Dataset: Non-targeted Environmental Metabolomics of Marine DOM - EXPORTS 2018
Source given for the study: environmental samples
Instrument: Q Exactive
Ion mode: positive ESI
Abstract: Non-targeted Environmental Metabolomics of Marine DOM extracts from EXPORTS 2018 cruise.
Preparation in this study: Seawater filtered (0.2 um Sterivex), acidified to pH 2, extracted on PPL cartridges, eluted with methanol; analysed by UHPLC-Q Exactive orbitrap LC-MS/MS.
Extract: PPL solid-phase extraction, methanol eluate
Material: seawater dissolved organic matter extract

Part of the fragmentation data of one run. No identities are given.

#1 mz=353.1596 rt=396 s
m/z	intensidad %
159.1167	28
187.1120	43
205.1228	32
215.1062	31
229.1227	47
233.1167	37
243.1387	36
247.1326	36
257.1173	35
261.1482	29
271.1343	29
271.1682	30
275.1266	46
289.1438	49
289.1794	28
307.1570	37
317.1373	51
317.1748	35
335.1477	79
335.1855	40
336.1511	43
353.1620	100

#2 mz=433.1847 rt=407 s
m/z	intensidad %
95.0856	31
133.1012	30
157.1012	31
173.0962	36
177.0910	38
225.1276	32
229.1228	37
239.1433	32
267.1380	33
281.1540	33
323.1626	31
341.1755	35
351.1589	47
355.1545	37
369.1694	46
373.1635	41
387.1811	58
397.1589	60
397.2018	36
401.1613	37
415.1733	100
415.2169	44

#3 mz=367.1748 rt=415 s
m/z	intensidad %
107.0853	19
145.1013	20
157.1014	19
161.0960	20
173.0959	23
187.1123	22
201.1273	22
229.1229	20
243.1385	29
257.1532	26
261.1484	21
271.1322	27
285.1484	24
289.1434	31
303.1591	44
307.1538	19
321.1696	26
331.1537	32
332.1568	35
349.1650	52
350.1673	34
367.1791	100

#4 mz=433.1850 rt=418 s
m/z	intensidad %
107.0854	6
109.0648	6
119.0855	6
145.1013	5
159.0807	5
183.1173	5
199.1116	6
237.1274	5
239.1430	5
269.1534	5
295.1703	5
355.1538	6
369.1679	8
369.2075	6
373.1644	6
387.1789	8
397.1639	6
397.2020	5
401.1608	7
415.1704	14
415.2150	6
433.1899	100

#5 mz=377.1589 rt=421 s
m/z	intensidad %
97.0650	7
145.1013	7
171.1163	7
183.1174	7
197.1328	8
225.1275	8
229.1225	7
253.1241	7
267.1379	7
269.1531	7
271.1327	8
295.1693	10
299.1284	7
313.1423	9
313.1797	16
317.1392	7
331.1534	12
331.1904	7
341.1750	10
359.1479	17
359.1860	19
377.1573	100

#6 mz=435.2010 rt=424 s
m/z	intensidad %
93.0700	16
95.0856	14
97.0649	16
119.0856	16
123.0807	17
140.0817	20
147.1171	14
157.1012	21
159.0806	15
165.0914	16
171.1163	16
173.0961	14
187.1114	15
311.1638	20
329.1752	18
353.1741	17
371.1856	33
375.1794	19
389.1952	20
399.1788	29
417.1942	40
435.2047	100

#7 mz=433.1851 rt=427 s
m/z	intensidad %
93.0700	5
97.0648	5
107.0855	6
109.0649	7
123.0804	5
133.1015	5
157.1012	6
229.1226	5
285.1500	5
295.1324	5
351.1581	5
369.1705	7
369.2067	5
371.1819	5
373.1643	5
387.1811	6
397.1624	5
397.2018	6
401.1582	6
415.1701	13
415.2146	5
433.1892	100

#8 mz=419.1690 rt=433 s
m/z	intensidad %
95.0852	5
123.0412	6
123.0801	5
137.0577	6
157.1006	5
161.0962	6
225.1262	5
281.1517	5
295.1313	6
327.1574	5
337.1787	6
355.1514	6
355.1888	10
373.1605	6
373.2002	5
375.1759	6
383.1439	5
383.1872	7
387.1389	6
401.1486	12
401.2024	13
419.1646	100

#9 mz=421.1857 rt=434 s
m/z	intensidad %
107.0855	11
119.0858	10
123.0803	13
133.1012	10
135.0809	10
159.1174	11
171.1169	10
173.0961	10
225.1277	10
329.1751	10
331.1913	28
339.1958	11
343.1549	12
357.1688	18
357.2070	12
375.1786	13
385.1596	13
385.2026	10
389.1619	12
403.1700	24
403.2135	11
421.1893	100

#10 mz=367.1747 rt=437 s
m/z	intensidad %
119.0856	36
123.0417	100
123.0804	41
133.1012	36
137.0576	43
187.1120	45
229.1236	35
237.1102	81
243.1384	50
257.1181	36
257.1537	44
261.1492	39
271.1333	43
289.1437	57
303.1592	73
304.1626	39
307.1548	36
321.1707	41
331.1540	63
332.1576	56
349.1646	69
350.1676	74

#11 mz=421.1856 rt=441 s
m/z	intensidad %
95.0857	11
97.0648	9
107.0857	10
119.0856	9
123.0806	9
157.1012	9
159.1169	11
171.1166	9
241.1228	9
297.1496	10
315.1591	11
329.1758	10
339.1588	9
343.1547	10
357.1690	10
367.1906	8
375.1800	14
385.1595	13
385.2061	12
403.1701	17
403.2131	11
421.1884	100

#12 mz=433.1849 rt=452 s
m/z	intensidad %
95.0859	6
97.0652	7
109.0651	6
123.0420	6
123.0805	5
133.1017	6
135.0810	7
157.1018	6
159.1174	6
161.0965	5
187.1122	5
267.1389	5
309.1504	6
327.1602	6
369.1707	5
369.2093	7
387.1819	6
397.2059	7
401.1586	9
415.1679	10
415.2172	8
433.1861	100

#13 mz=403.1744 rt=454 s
m/z	intensidad %
97.0649	5
107.0855	5
109.0651	5
173.0966	5
279.1376	4
293.1544	4
297.1489	5
297.1856	4
321.1859	4
325.1435	4
325.1809	5
339.1602	7
339.1962	6
341.1732	5
357.2057	4
359.1834	5
367.1515	5
367.1903	6
371.1477	4
385.1624	9
385.2041	11
403.1735	100

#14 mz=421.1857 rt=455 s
m/z	intensidad %
95.0857	12
97.0650	13
107.0856	14
119.0857	11
121.0649	10
121.1012	11
123.0804	11
157.1010	10
173.0961	12
283.1689	11
297.1473	15
325.1428	10
343.1539	12
357.1687	10
375.1808	12
377.1543	14
385.1622	15
385.2030	10
389.1623	10
403.1707	19
403.2139	11
421.1888	100

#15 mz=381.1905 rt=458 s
m/z	intensidad %
95.0856	22
109.0650	20
119.0855	23
121.1013	21
123.0804	21
145.1013	22
159.1172	20
171.1169	26
173.0962	25
209.0785	27
243.1020	21
257.1542	33
285.1490	31
299.1648	22
303.1593	31
317.1752	31
335.1862	22
345.1694	35
346.1718	40
363.1813	41
364.1853	30
381.1866	100

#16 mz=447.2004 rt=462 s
m/z	intensidad %
95.0493	54
95.0855	49
107.0855	79
109.0648	56
119.0855	61
123.0804	63
133.1010	62
135.0804	53
147.0807	55
157.1014	61
165.0911	48
171.1168	52
173.0961	73
185.0963	50
323.1633	52
383.1831	50
383.2236	68
401.1961	58
411.1752	51
411.2184	79
415.1766	53
429.1907	100

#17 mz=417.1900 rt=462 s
m/z	intensidad %
97.0649	5
107.0856	7
109.0649	5
111.0807	5
119.0856	5
121.0648	4
121.1011	5
123.0419	7
123.0804	5
139.0748	4
173.0964	5
229.1225	4
283.1676	4
311.1634	4
353.1741	8
353.2115	4
357.1682	5
371.1835	6
385.1641	7
399.1768	11
399.2191	5
417.1894	100

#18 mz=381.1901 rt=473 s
m/z	intensidad %
119.0857	25
123.0803	35
161.0958	25
179.1065	20
193.0843	43
209.0789	36
229.1221	24
237.1099	26
243.1392	31
257.1541	27
275.1646	23
285.1487	28
299.1638	26
300.1679	22
303.1596	28
317.1732	40
321.1694	27
345.1706	29
346.1732	47
363.1819	33
364.1848	29
381.1872	100

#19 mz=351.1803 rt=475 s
m/z	intensidad %
121.1015	15
123.0802	16
145.1012	15
159.1175	16
171.1172	14
185.1325	17
217.1217	13
227.1443	15
231.1382	14
255.1375	14
259.1692	14
269.1534	14
273.1488	27
287.1644	28
291.1581	16
293.1365	30
305.1755	22
315.1591	22
319.1548	15
333.1700	29
334.1725	16
351.1782	100

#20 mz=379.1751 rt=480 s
m/z	intensidad %
95.0856	15
123.0803	16
159.1169	14
171.1171	16
199.1118	17
231.1375	15
241.1217	17
255.1380	17
259.1334	16
273.1488	15
291.1234	21
301.1433	28
319.1536	20
333.1695	18
343.1514	22
343.1912	18
344.1567	15
347.1861	21
361.1630	33
361.2035	28
362.1636	17
379.1729	100

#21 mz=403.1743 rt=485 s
m/z	intensidad %
95.0857	5
97.0651	4
105.0702	4
107.0856	5
123.0420	7
135.0805	5
137.0586	4
145.1008	5
151.0753	4
157.1015	6
197.0789	4
297.1489	5
321.1858	4
339.1591	5
339.1965	8
343.1527	6
357.2061	6
367.1921	8
371.1463	6
385.1583	8
385.2040	12
403.1729	100

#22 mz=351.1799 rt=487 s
m/z	intensidad %
121.1014	11
133.1015	12
159.1172	11
171.1169	14
185.1325	11
199.1480	11
213.1276	13
231.1386	12
245.1536	16
255.1382	11
259.1691	15
273.1485	18
277.1616	27
287.1645	21
291.1586	13
293.1363	33
305.1801	16
315.1587	19
319.1531	19
333.1693	33
334.1731	19
351.1830	100

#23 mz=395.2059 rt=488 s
m/z	intensidad %
95.0856	14
121.1014	16
123.0805	11
145.1017	10
161.0959	10
165.0910	10
171.1168	13
173.0961	11
175.1120	10
181.0840	14
197.1325	10
215.1070	10
217.1221	11
271.1701	11
299.1639	10
317.1757	14
349.2022	12
359.1844	13
360.1895	14
377.1978	13
378.2021	15
395.2105	100

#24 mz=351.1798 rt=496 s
m/z	intensidad %
95.0857	16
107.0857	16
121.1013	20
123.0806	16
147.1170	17
185.1326	16
203.1056	18
227.1432	16
231.1379	16
241.1225	16
245.1531	21
259.1693	23
273.1482	20
287.1644	33
291.1580	20
293.1370	44
305.1762	23
315.1589	26
319.1551	17
333.1695	45
333.2069	22
351.1835	100

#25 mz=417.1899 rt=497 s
m/z	intensidad %
81.0704	7
93.0701	7
97.0648	7
107.0858	8
109.0644	6
119.0856	9
123.0415	14
123.0809	9
137.0583	7
145.1018	7
147.0807	6
157.1013	7
171.1167	6
173.0962	6
339.1591	6
339.1948	6
355.1890	6
357.1688	6
385.1620	10
399.1741	14
399.2190	10
417.1903	100

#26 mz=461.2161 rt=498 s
m/z	intensidad %
95.0856	65
97.0648	51
105.0702	44
107.0858	59
109.0651	63
119.0859	65
123.0417	100
123.0807	56
125.0594	40
135.0808	38
137.0582	66
139.0755	53
147.0807	44
161.0961	41
169.1013	48
175.1121	41
181.0846	44
187.1122	56
213.1276	41
215.1083	41
397.1980	38
443.2027	86

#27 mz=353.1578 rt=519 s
m/z	intensidad %
95.0853	7
97.0647	7
119.0856	6
121.1009	6
123.0416	11
123.0804	10
137.0579	6
145.1008	6
163.0741	6
173.0961	7
193.0840	14
209.0786	14
223.0940	8
237.1100	7
257.1527	6
265.1418	7
275.1638	6
317.1748	6
318.1780	5
335.1855	8
336.1880	7
353.1607	100

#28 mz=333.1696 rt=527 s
m/z	intensidad %
107.0856	14
121.1011	14
145.1012	14
157.1015	15
159.1175	16
171.1176	19
185.1319	16
199.1110	14
213.1272	15
227.1066	14
227.1434	15
245.1542	14
255.1373	16
269.1555	15
273.1491	17
287.1643	29
287.2003	20
301.1446	18
315.1590	32
315.1958	29
316.1981	30
333.1678	100

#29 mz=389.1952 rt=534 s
m/z	intensidad %
97.0649	10
107.0854	9
109.0645	7
109.1013	6
145.1009	6
147.1166	7
157.1016	6
159.1169	7
173.0960	6
183.1169	7
213.1283	6
223.1477	7
255.1384	7
311.1638	9
325.1811	7
329.1755	7
343.1906	10
353.1738	10
357.1684	7
371.1839	14
371.2217	8
389.1936	100

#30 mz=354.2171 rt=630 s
m/z	intensidad %
178.1202	6
192.0994	16
318.2405	100
354.2174	31
